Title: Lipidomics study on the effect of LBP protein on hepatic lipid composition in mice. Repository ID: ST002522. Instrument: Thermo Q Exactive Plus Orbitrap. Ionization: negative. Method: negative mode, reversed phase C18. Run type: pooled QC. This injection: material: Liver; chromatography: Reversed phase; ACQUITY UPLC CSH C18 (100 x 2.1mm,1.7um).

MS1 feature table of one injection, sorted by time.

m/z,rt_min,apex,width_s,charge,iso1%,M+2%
298.1150,1.06,1.4e6,8,-,-,-
310.1142,1.06,1.3e6,8,1,11,-
450.1916,1.06,1.1e6,7,1,27,-
620.2977,1.06,8.5e5,7,1,29,-
438.1704,1.06,8.0e5,8,1,23,-
369.2279,1.06,6.0e5,9,-,-,-
362.2084,1.06,5.5e5,7,-,-,-
404.1857,1.06,5.4e5,10,-,-,-
374.1752,1.06,5.2e5,7,-,-,-
283.0607,1.06,4.8e5,9,-,-,-
220.0822,1.06,4.5e5,8,-,-,-
277.1226,1.06,4.4e5,7,-,-,-
253.0504,1.06,4.3e5,7,-,-,-
232.0587,1.06,4.2e5,5,-,-,-
408.2138,1.06,4.0e5,7,-,-,-
666.2342,1.06,3.8e5,8,-,-,-
552.2140,1.06,3.7e5,9,-,-,-
213.1127,1.06,3.4e5,8,-,-,-
417.2355,1.06,3.4e5,8,-,-,-
266.0882,1.06,3.3e5,11,-,-,-
470.2987,1.06,3.3e5,7,-,-,-
429.2130,1.06,3.3e5,15,-,-,-
300.1019,1.06,2.9e5,7,-,-,-
404.2189,1.06,2.5e5,8,-,-,-
343.1397,1.06,2.4e5,8,-,-,-
294.0843,1.06,2.4e5,11,-,-,-
301.2235,1.06,2.2e5,11,-,-,-
631.3463,1.06,2.1e5,5,-,-,-
471.0759,1.06,2.1e5,9,-,-,-
578.3197,1.06,2.1e5,5,-,-,-
627.3728,1.06,2.0e5,5,-,-,-
463.2405,1.06,2.0e5,5,-,-,-
312.0948,1.06,1.8e5,5,-,-,-
359.9175,1.06,1.8e5,8,-,-,-
248.9603,1.06,1.8e5,7,-,-,-
339.1410,1.06,1.6e5,7,-,-,-
313.1192,1.06,1.6e5,9,-,-,-
387.1445,1.06,1.6e5,5,-,-,-
225.1129,1.06,1.5e5,11,-,-,-
281.1393,1.06,1.4e5,13,-,-,-
239.0774,1.06,1.4e5,8,-,-,-
431.2294,1.06,1.3e5,7,-,-,-
588.3077,1.06,1.2e5,7,-,-,-
371.2301,1.06,1.2e5,7,-,-,-
224.9991,1.06,1.1e5,9,-,-,-
378.1338,1.06,1.1e5,7,-,-,-
413.2181,1.08,6.0e5,14,-,-,-
242.1759,1.08,6.0e5,9,-,-,-
257.0821,1.08,5.9e5,7,-,-,-
684.3943,1.08,5.1e5,8,1,39,-
450.2240,1.08,4.1e5,8,-,-,-
201.0375,1.08,3.4e5,15,-,-,-
264.0278,1.08,3.4e5,9,-,-,-
216.0307,1.08,3.3e5,8,-,-,-
255.0659,1.08,3.2e5,8,-,-,-
230.0642,1.08,2.8e5,12,-,-,-
420.1810,1.08,2.8e5,9,-,-,-
361.2018,1.08,2.6e5,9,-,-,-
427.1967,1.08,2.6e5,18,-,-,-
264.9342,1.08,2.4e5,7,-,-,-
335.1103,1.08,2.2e5,7,-,-,-
287.0439,1.08,2.2e5,7,-,-,-
317.1535,1.08,2.0e5,8,-,-,-
310.1507,1.08,2.0e5,5,-,-,-
367.2124,1.08,1.9e5,15,-,-,-
389.1966,1.08,1.9e5,8,-,-,-
624.3255,1.08,1.8e5,5,-,-,-
473.2977,1.08,1.8e5,8,-,-,-
206.1029,1.08,1.7e5,15,-,-,-
427.9048,1.08,1.7e5,8,-,-,-
523.2831,1.08,1.7e5,8,-,-,-
251.9947,1.08,1.6e5,9,-,-,-
445.2077,1.08,1.6e5,11,-,-,-
314.2079,1.08,1.5e5,5,-,-,-
247.0627,1.08,1.4e5,15,-,-,-
203.0821,1.08,1.2e5,9,-,-,-
380.1577,1.08,1.2e5,5,-,-,-
285.0767,1.08,1.2e5,5,-,-,-
363.1592,1.08,1.1e5,5,-,-,-
221.1179,1.08,1.1e5,13,-,-,-
409.1861,1.08,1.1e5,12,-,-,-
432.8571,1.08,1.0e5,12,-,-,-
201.0571,1.08,9.8e4,7,-,-,-
329.1606,1.08,9.0e4,8,-,-,-
397.1865,1.08,8.8e4,11,-,-,-
391.2127,1.10,1.0e6,9,1,25,-
267.0661,1.10,9.0e5,9,1,22,-
302.1004,1.10,2.9e5,14,-,-,-
280.9083,1.10,2.2e5,11,-,-,-
263.0972,1.10,2.1e5,12,-,-,-
313.2020,1.10,2.0e5,12,-,-,-
348.8957,1.10,1.9e5,8,-,-,-
487.3062,1.10,1.8e5,15,-,-,-
426.1453,1.10,1.8e5,8,-,-,-
601.3005,1.10,1.7e5,7,-,-,-
232.0434,1.10,1.4e5,12,-,-,-
374.2658,1.10,1.3e5,7,-,-,-
263.1286,1.10,1.2e5,9,-,-,-
511.3275,1.10,1.1e5,11,-,-,-
558.2836,1.10,1.0e5,11,-,-,-
